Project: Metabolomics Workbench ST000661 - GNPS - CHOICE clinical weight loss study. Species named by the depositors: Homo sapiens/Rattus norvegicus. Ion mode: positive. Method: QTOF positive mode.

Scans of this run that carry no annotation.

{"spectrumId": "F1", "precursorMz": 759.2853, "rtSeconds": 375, "msms": {"86.098": 3, "125.000": 6, "184.074": 100, "185.076": 4, "756.167": 3, "757.169": 2}}

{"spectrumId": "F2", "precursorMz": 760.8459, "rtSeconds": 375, "msms": {"86.098": 3, "125.000": 6, "184.074": 100, "185.076": 49, "186.078": 23, "758.168": 11}}

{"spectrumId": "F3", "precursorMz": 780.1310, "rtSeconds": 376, "msms": {"184.073": 88, "185.080": 12, "186.081": 2, "503.351": 4, "597.487": 16, "721.478": 20, "758.579": 100, "758.630": 4, "759.579": 71, "759.612": 12, "760.577": 61}}

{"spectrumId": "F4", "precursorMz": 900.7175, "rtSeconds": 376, "msms": {"184.073": 13, "599.507": 6, "600.509": 4, "601.521": 100, "602.527": 7, "603.534": 62, "758.571": 70, "803.560": 6, "840.540": 3, "840.567": 3, "865.778": 3, "883.779": 15, "897.970": 3, "900.728": 25}}

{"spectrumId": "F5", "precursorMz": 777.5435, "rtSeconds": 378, "msms": {"184.074": 1, "265.272": 1, "356.079": 1, "430.091": 1, "478.334": 13, "502.329": 14, "502.359": 1, "575.511": 4, "579.524": 1, "579.562": 1, "594.542": 1, "649.398": 1, "649.431": 6, "664.272": 1, "718.500": 1, "737.433": 2, "759.608": 4, "772.537": 2, "775.077": 2, "777.551": 100}}

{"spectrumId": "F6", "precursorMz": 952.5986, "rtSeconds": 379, "msms": {"184.073": 15, "758.572": 100, "808.580": 4, "952.603": 21}}

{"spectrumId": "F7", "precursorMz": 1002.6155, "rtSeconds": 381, "msms": {"184.073": 10, "808.588": 100, "1002.618": 21}}

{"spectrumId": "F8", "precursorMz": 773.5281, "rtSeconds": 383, "msms": {"184.073": 94, "185.077": 14, "195.003": 22, "327.291": 4, "579.535": 30, "579.564": 5, "773.533": 100}}

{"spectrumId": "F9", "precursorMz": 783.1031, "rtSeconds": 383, "msms": {"86.099": 3, "125.001": 3, "184.073": 100, "780.082": 3}}

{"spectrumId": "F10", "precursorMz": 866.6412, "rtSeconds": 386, "msms": {"184.073": 13, "808.588": 100, "866.638": 12}}

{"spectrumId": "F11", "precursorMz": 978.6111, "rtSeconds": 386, "msms": {"184.074": 11, "784.589": 100, "978.617": 24}}

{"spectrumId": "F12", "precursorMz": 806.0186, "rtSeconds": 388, "msms": {"125.001": 7, "184.074": 100, "185.080": 4, "445.203": 6, "601.531": 15, "715.450": 5, "746.506": 7, "747.503": 12, "784.586": 78, "785.582": 39, "785.608": 53, "786.597": 18, "786.612": 5, "796.594": 8}}

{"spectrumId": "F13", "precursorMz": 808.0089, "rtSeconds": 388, "msms": {"125.001": 3, "184.074": 100, "789.630": 3}}

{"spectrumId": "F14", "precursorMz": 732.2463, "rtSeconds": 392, "msms": {"124.999": 4, "184.073": 100, "185.075": 7, "729.317": 3}}

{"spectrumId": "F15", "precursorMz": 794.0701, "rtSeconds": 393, "msms": {"125.001": 4, "184.073": 100, "185.077": 22, "445.189": 2, "495.452": 6, "496.441": 5, "519.445": 2, "520.452": 5, "576.510": 14, "601.517": 7, "604.543": 3, "734.579": 7, "735.494": 8, "735.574": 50, "756.551": 10, "756.583": 3, "757.552": 5, "773.582": 2, "794.062": 14}}

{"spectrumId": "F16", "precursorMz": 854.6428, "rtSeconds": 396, "msms": {"125.014": 3, "184.074": 37, "309.277": 5, "581.549": 3, "635.516": 14, "671.488": 3, "760.598": 4, "795.461": 4, "796.592": 100, "818.607": 3}}

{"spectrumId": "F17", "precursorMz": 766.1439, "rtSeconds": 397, "msms": {"125.001": 15, "166.075": 3, "184.075": 100, "185.167": 6, "186.084": 2, "239.254": 2, "478.336": 7, "496.341": 4, "504.348": 5, "522.364": 3, "577.533": 3, "580.541": 31, "580.582": 3, "581.540": 7, "625.520": 30, "760.586": 54, "760.620": 3}}

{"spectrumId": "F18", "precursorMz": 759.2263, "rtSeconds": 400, "msms": {"125.000": 3, "184.074": 100, "185.072": 11, "185.094": 9}}

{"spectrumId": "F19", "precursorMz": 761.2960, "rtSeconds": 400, "msms": {"86.099": 3, "125.001": 6, "184.074": 100, "185.078": 6, "758.186": 5, "759.168": 3}}

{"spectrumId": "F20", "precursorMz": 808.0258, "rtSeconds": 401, "msms": {"124.999": 3, "184.074": 100, "614.192": 3, "761.592": 8, "762.591": 3, "789.648": 4, "805.068": 2}}

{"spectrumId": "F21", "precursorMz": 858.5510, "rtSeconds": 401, "msms": {"184.075": 5, "478.333": 9, "504.347": 8, "577.520": 6, "602.323": 8, "653.542": 12, "673.515": 12, "674.523": 20, "674.551": 6, "675.524": 82, "739.454": 6, "798.520": 42, "799.519": 100, "855.881": 4, "855.917": 5}}

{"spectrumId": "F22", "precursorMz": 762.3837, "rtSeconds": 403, "msms": {"125.001": 3, "184.074": 100, "185.077": 28, "186.079": 10, "760.183": 4, "760.236": 2}}

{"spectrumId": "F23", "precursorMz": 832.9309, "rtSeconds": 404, "msms": {"146.982": 5, "184.074": 23, "341.306": 3, "627.534": 10, "649.520": 98, "773.513": 100, "811.607": 7, "812.603": 4, "829.952": 4}}

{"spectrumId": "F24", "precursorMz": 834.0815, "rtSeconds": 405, "msms": {"86.100": 2, "125.002": 5, "146.985": 4, "184.074": 100, "341.307": 2, "506.357": 4, "524.376": 5, "550.344": 3, "628.541": 5, "649.515": 11, "650.526": 49, "773.513": 5, "774.518": 52, "810.606": 10, "811.621": 4, "831.947": 12, "832.007": 5, "832.563": 3, "834.088": 9}}

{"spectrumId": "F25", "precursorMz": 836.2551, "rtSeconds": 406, "msms": {"86.098": 3, "125.001": 6, "184.074": 100, "185.076": 15}}

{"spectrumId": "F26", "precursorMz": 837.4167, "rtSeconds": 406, "msms": {"125.000": 4, "184.074": 100, "185.076": 24, "186.078": 13, "506.365": 3, "526.333": 7, "834.972": 3}}

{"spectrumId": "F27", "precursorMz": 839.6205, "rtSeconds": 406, "msms": {"184.074": 18, "185.079": 6, "186.077": 6, "837.612": 3, "837.965": 1, "839.633": 100}}

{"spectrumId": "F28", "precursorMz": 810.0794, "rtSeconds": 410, "msms": {"125.000": 6, "184.074": 100, "524.370": 4, "626.514": 2, "750.509": 3, "786.626": 2, "808.016": 7, "808.060": 5, "808.094": 3, "810.086": 2}}

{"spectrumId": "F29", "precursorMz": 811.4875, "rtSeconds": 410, "msms": {"86.099": 3, "125.001": 7, "184.074": 100, "185.077": 30, "525.375": 2, "809.038": 13}}

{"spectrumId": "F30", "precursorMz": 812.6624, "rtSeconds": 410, "msms": {"86.098": 3, "125.001": 7, "184.074": 100, "185.077": 49, "186.078": 22, "810.034": 14}}

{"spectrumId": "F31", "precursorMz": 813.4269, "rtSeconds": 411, "msms": {"125.000": 5, "184.074": 100, "185.077": 36, "186.078": 21, "187.081": 2}}

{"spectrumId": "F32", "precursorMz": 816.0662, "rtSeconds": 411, "msms": {"184.075": 100, "185.076": 33, "186.079": 49, "187.085": 31, "188.084": 4}}

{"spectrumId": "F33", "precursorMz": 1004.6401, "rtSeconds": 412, "msms": {"184.074": 12, "810.603": 100, "1004.637": 19}}

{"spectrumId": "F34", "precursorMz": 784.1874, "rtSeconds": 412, "msms": {"184.074": 100, "185.078": 16}}

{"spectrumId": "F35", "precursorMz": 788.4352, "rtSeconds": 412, "msms": {"125.000": 4, "184.073": 100, "185.076": 29, "186.077": 10, "786.108": 5}}

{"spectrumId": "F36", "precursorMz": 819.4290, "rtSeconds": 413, "msms": {"184.074": 20, "506.365": 3, "507.371": 5, "603.530": 4, "625.516": 4, "749.494": 3, "810.603": 100, "811.602": 4}}

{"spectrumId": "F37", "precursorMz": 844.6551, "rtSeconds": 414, "msms": {"184.073": 15, "786.606": 100, "844.659": 12}}

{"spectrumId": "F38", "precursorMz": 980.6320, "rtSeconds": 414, "msms": {"184.073": 11, "786.605": 100, "980.635": 22}}

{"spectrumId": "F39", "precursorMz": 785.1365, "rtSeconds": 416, "msms": {"184.073": 100, "191.190": 5, "361.277": 3, "464.359": 6, "471.815": 8, "506.359": 4, "507.376": 4, "601.538": 2, "604.571": 4, "782.565": 5, "782.589": 12, "783.560": 2}}

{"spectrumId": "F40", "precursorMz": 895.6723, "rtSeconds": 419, "msms": {"184.074": 9, "185.078": 3, "675.540": 3, "798.585": 5, "836.617": 8, "837.623": 100, "858.602": 3}}

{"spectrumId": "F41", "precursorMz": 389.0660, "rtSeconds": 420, "msms": {"116.968": 34, "134.979": 4, "152.989": 3, "195.037": 100, "329.012": 2, "371.055": 15, "389.068": 6}}

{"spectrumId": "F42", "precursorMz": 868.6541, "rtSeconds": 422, "msms": {"184.073": 19, "810.602": 100, "824.636": 3, "868.647": 17}}

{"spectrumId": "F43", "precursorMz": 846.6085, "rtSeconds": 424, "msms": {"184.074": 8, "185.077": 1, "547.478": 3, "549.489": 6, "573.491": 4, "575.505": 3, "579.544": 1, "590.496": 1, "601.518": 4, "603.526": 1, "661.612": 1, "663.534": 10, "675.536": 1, "787.532": 12, "788.600": 2, "788.624": 1, "834.599": 2, "836.616": 3, "836.645": 1, "837.625": 8, "838.626": 6, "839.631": 3, "843.918": 1, "846.613": 100}}

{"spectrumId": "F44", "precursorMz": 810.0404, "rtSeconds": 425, "msms": {"184.075": 100, "185.078": 19, "616.174": 53, "626.508": 4, "750.501": 18}}

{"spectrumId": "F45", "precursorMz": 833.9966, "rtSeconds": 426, "msms": {"86.095": 6, "184.073": 100, "185.072": 8, "185.081": 18, "371.098": 4, "575.505": 5, "650.523": 65, "774.498": 11, "774.522": 13, "774.571": 6, "812.615": 34, "813.605": 46, "813.623": 6}}

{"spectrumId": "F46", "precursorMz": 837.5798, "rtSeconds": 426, "msms": {"86.099": 2, "125.000": 6, "184.074": 100, "185.076": 31, "834.965": 15}}

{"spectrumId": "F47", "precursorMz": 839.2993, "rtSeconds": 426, "msms": {"125.000": 9, "184.074": 100, "185.077": 30, "186.078": 7, "824.631": 6, "835.955": 4, "836.037": 4, "836.956": 6, "837.622": 71}}

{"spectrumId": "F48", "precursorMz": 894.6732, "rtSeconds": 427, "msms": {"184.074": 13, "836.618": 100, "894.670": 12}}

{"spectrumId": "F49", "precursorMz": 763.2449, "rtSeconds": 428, "msms": {"86.099": 3, "125.001": 6, "184.074": 100, "185.077": 4, "760.179": 3, "761.175": 2}}

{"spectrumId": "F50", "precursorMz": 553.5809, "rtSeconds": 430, "msms": {"252.269": 5, "253.272": 4, "264.270": 47, "265.273": 52, "282.279": 6, "283.283": 7, "505.519": 3, "517.519": 14, "535.530": 100}}

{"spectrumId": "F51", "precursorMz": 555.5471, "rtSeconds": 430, "msms": {"252.271": 5, "253.275": 9, "264.269": 36, "264.305": 3, "265.275": 60, "266.277": 16, "266.297": 3, "267.282": 10, "282.274": 3, "283.282": 11, "284.284": 2, "285.280": 4, "519.527": 3, "535.530": 9, "536.545": 3, "537.536": 100, "537.566": 8, "555.553": 14}}
